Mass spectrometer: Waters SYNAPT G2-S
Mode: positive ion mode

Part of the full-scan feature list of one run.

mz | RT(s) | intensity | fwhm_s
270.909 | 835 | 7.7e2 | 31
222.960 | 835 | 7.3e2 | 43
149.907 | 835 | 6.8e2 | 67
172.862 | 835 | 6.4e2 | 31
219.929 | 835 | 5.9e2 | 39
149.958 | 835 | 4.1e2 | 32
183.923 | 835 | 2.4e2 | 39
231.910 | 835 | 1.4e2 | 55
111.010 | 835 | 1.2e2 | 36
193.931 | 840 | 4.7e2 | 52
197.903 | 840 | 3.7e2 | 44
114.959 | 840 | 3.7e2 | 23
142.931 | 840 | 2.6e2 | 36
195.930 | 840 | 2.5e2 | 44
159.969 | 840 | 2.2e2 | 28
414.263 | 840 | 2.1e2 | 31
339.833 | 840 | 1.9e2 | 31
153.919 | 840 | 1.8e2 | 36
288.918 | 843 | 3.1e2 | 20
227.939 | 843 | 2.6e2 | 28
191.925 | 843 | 2.0e2 | 48
169.907 | 843 | 1.9e2 | 28
221.162 | 843 | 1.8e2 | 31
219.935 | 848 | 2.8e2 | 59
190.954 | 848 | 2.5e2 | 36
213.891 | 848 | 2.2e2 | 28
375.854 | 848 | 2.2e2 | 20
251.902 | 851 | 3.8e2 | 39
188.939 | 851 | 3.3e2 | 42
185.928 | 851 | 3.2e2 | 47
248.959 | 851 | 2.6e2 | 28
183.933 | 851 | 2.4e2 | 32
402.805 | 851 | 1.7e2 | 28
295.873 | 851 | 1.3e2 | 39
227.882 | 855 | 4.7e2 | 31
250.955 | 855 | 4.5e2 | 32
309.178 | 855 | 3.0e2 | 34
178.910 | 855 | 2.8e2 | 55
347.852 | 855 | 2.0e2 | 20
191.982 | 855 | 1.4e2 | 44
235.940 | 855 | 1.4e2 | 20
102.014 | 859 | 4.4e2 | 63
227.950 | 859 | 2.6e2 | 36
425.831 | 859 | 1.6e2 | 20
267.953 | 859 | 1.3e2 | 28
386.838 | 859 | 1.1e2 | 28
273.890 | 863 | 5.2e2 | 44
275.878 | 863 | 3.6e2 | 24
138.056 | 863 | 1.9e2 | 28
329.848 | 863 | 1.7e2 | 55
234.942 | 868 | 2.7e2 | 28
238.941 | 868 | 2.2e2 | 28
357.846 | 871 | 2.1e2 | 24
552.752 | 871 | 1.8e2 | 36
284.922 | 879 | 1.1e2 | 31
231.892 | 882 | 2.5e2 | 39
